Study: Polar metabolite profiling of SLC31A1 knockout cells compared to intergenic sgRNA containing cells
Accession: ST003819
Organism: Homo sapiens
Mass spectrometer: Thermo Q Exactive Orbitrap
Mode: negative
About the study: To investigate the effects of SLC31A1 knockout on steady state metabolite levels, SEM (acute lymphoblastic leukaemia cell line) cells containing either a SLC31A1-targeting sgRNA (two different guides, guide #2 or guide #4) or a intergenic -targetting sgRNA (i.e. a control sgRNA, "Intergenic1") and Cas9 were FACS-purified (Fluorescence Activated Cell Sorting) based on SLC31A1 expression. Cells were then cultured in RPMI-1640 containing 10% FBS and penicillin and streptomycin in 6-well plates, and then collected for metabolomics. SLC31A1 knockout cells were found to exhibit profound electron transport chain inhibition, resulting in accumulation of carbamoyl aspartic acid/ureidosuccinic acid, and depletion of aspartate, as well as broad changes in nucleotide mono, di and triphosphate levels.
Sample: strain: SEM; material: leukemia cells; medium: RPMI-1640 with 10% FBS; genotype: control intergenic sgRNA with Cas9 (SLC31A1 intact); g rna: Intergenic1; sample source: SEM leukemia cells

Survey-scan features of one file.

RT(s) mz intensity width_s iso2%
709 113.024 1.9e5 22 -
709 154.049 1.7e5 13 -
709 375.057 1.6e5 27 -
709 272.883 1.4e5 12 -
709 235.046 1.3e5 18 -
709 231.051 8.9e4 19 -
710 197.977 8.5e5 36 -
710 197.979 7.5e5 26 -
710 108.004 5.2e5 9 -
710 205.035 3.8e5 8 -
710 145.014 3.1e5 14 -
710 219.968 2.9e5 26 -
710 153.992 2.6e5 14 -
710 317.052 2.6e5 9 -
710 335.062 2.0e5 26 -
710 477.069 1.6e5 12 -
710 189.004 1.4e5 20 -
710 447.078 1.3e5 19 -
710 336.899 1.3e5 16 -
710 377.073 1.2e5 11 -
710 387.057 9.9e4 29 -
710 313.020 9.5e4 18 -
710 143.035 9.4e4 19 -
712 309.046 3.5e5 34 -
712 85.029 2.3e5 25 -
712 327.036 1.4e5 12 -
712 351.057 1.4e5 21 -
712 435.078 1.0e5 14 -
713 312.008 1.3e6 9 -
713 140.983 1.0e6 9 -
713 173.009 8.5e5 11 -
713 389.985 6.4e5 8 -
713 468.959 3.5e5 11 -
713 187.025 3.0e5 13 -
713 252.983 2.5e5 8 -
713 157.014 2.3e5 13 -
713 166.975 2.2e5 9 -
713 168.981 2.0e5 9 -
713 389.053 1.4e5 16 -
713 330.960 1.3e5 9 -
713 304.031 1.2e5 9 -
713 78.959 1.2e5 11 -
713 460.987 1.0e5 6 -
714 360.971 9.6e5 8 -
714 279.036 6.6e5 13 -
714 403.052 3.1e5 13 -
714 359.974 2.8e5 7 -
714 269.014 2.2e5 9 -
714 220.993 1.4e5 6 -
714 283.994 1.2e5 11 -
714 193.035 1.1e5 9 -
715 179.020 1.0e6 14 -
715 281.997 5.9e5 8 -
715 267.036 4.2e5 14 -
715 100.988 2.6e5 12 -
715 438.948 1.4e5 9 -
715 395.028 1.3e5 8 -
715 251.004 1.1e5 9 -
715 357.047 1.1e5 15 -
715 261.061 8.8e4 41 -
716 88.984 1.7e5 5 -
716 297.025 1.1e5 27 -
718 321.008 1.7e5 12 -
718 277.019 1.1e5 22 -
718 427.054 1.0e5 12 -
718 639.136 9.7e4 6 -
718 235.027 9.2e4 8 -
718 228.921 9.0e4 18 -
718 100.933 8.8e4 15 -
719 617.155 5.8e5 11 11
719 304.996 3.7e5 11 -
719 114.020 3.5e5 13 -
719 611.147 2.3e5 9 -
719 233.011 2.3e5 9 -
719 588.076 1.4e5 12 -
719 588.935 1.3e5 13 -
719 397.043 1.0e5 7 -
720 307.011 1.5e6 11 -
720 88.990 4.1e5 12 -
720 306.015 4.0e5 11 -
720 263.021 3.9e5 13 -
720 88.985 3.4e5 5 -
720 88.965 2.7e5 7 -
720 305.062 2.5e5 11 -
720 308.072 1.8e5 11 -
720 424.920 1.4e5 14 -
720 350.913 1.2e5 13 -
720 418.902 1.2e5 11 -
720 400.984 1.2e5 13 -
720 388.949 1.0e5 8 -
720 350.975 8.8e4 33 -
721 282.957 5.6e5 9 -
721 594.926 5.0e5 9 -
721 88.985 4.8e5 9 -
721 132.995 4.1e5 11 -
721 88.966 3.3e5 12 -
721 86.025 3.2e5 9 -
721 277.001 3.1e5 9 -
721 204.980 3.0e5 8 -
721 202.941 2.9e5 12 -
721 128.968 2.9e5 9 -
721 232.925 2.8e5 9 -
721 211.972 2.4e5 15 -
721 89.011 1.9e5 8 -
721 276.004 1.3e5 6 -
721 322.971 1.3e5 7 -
721 186.965 1.2e5 12 -
721 131.999 1.1e5 7 -
721 416.944 1.1e5 12 -
721 303.999 9.5e4 9 -
722 299.916 1.5e6 9 -
722 226.932 1.2e6 9 -
722 300.914 1.1e6 8 -
722 154.947 1.1e6 9 -
722 209.976 1.1e6 15 -
722 110.970 5.8e5 15 -
722 149.954 3.4e5 11 -
722 454.871 2.6e5 9 -
722 306.926 2.4e5 9 -
722 264.946 2.4e5 9 -
722 504.944 2.3e5 11 -
722 115.921 2.1e5 15 -
722 402.925 1.6e5 11 -
722 418.959 1.5e5 9 -
722 281.960 1.4e5 9 -
722 200.952 1.4e5 9 -
722 191.965 1.1e5 18 -
722 155.947 1.1e5 8 -
722 245.078 1.1e5 11 -
722 542.927 8.9e4 14 -
723 200.965 9.4e5 15 -
723 269.942 7.2e5 16 -
723 221.939 7.0e5 11 -
723 144.945 1.6e5 11 -
723 392.924 1.3e5 20 -
723 227.932 1.3e5 7 -
723 114.984 1.2e5 13 -
723 493.945 9.7e4 9 -
723 137.991 9.0e4 15 -
725 348.916 1.1e6 16 -
725 192.962 5.0e5 14 -
725 444.904 3.8e5 16 -
725 138.988 2.4e5 12 -
725 312.943 2.3e5 13 -
725 426.894 2.2e5 14 -
725 616.910 1.6e5 13 -
725 595.928 1.4e5 12 -
726 289.949 1.0e6 16 -
726 290.947 9.3e5 15 -
726 504.928 5.1e5 16 25
726 271.938 3.4e5 15 -
726 347.920 3.2e5 15 -
726 251.961 2.7e5 14 -
726 314.946 1.5e5 14 -
726 610.907 1.0e5 8 -
727 198.954 9.0e5 18 -
727 391.032 7.4e5 12 -
727 365.931 6.5e5 16 -
727 272.936 2.0e5 16 -
727 120.977 1.7e5 18 -
727 261.073 1.2e5 13 -
727 443.908 1.1e5 18 -
727 405.028 9.5e4 8 -
727 256.236 9.2e4 98 -
728 197.958 2.1e5 14 -
728 390.036 2.0e5 11 -
728 402.995 1.9e5 19 -
728 470.901 1.4e5 12 -
728 199.954 1.2e5 20 -
728 445.904 1.1e5 8 -
729 108.003 4.4e5 11 -
729 363.057 3.9e5 13 -
729 203.020 2.6e5 14 -
729 347.062 1.4e5 18 -
729 309.964 1.2e5 9 -
729 220.025 1.1e5 18 -
730 442.017 2.0e5 20 -
730 208.938 1.4e5 13 -
730 160.025 1.4e5 19 -
730 167.035 1.0e5 32 -
730 199.024 9.5e4 33 -
730 213.004 9.1e4 53 -
732 390.981 9.8e5 14 -
732 204.999 7.5e5 12 -
732 350.041 2.5e5 12 -
732 185.009 2.0e5 11 -
732 359.974 1.8e5 12 -
732 130.998 1.0e5 18 -
733 293.051 1.3e6 13 -
733 108.004 5.6e5 6 -
733 153.990 3.9e5 19 -
733 118.942 3.7e5 11 -
733 329.052 1.4e5 18 -
733 166.051 1.2e5 12 -
733 259.046 9.8e4 8 -
733 243.014 9.8e4 14 -
733 154.007 9.5e4 8 -
734 351.038 1.1e6 11 -
734 273.025 6.1e5 15 -
734 492.932 5.5e5 8 -
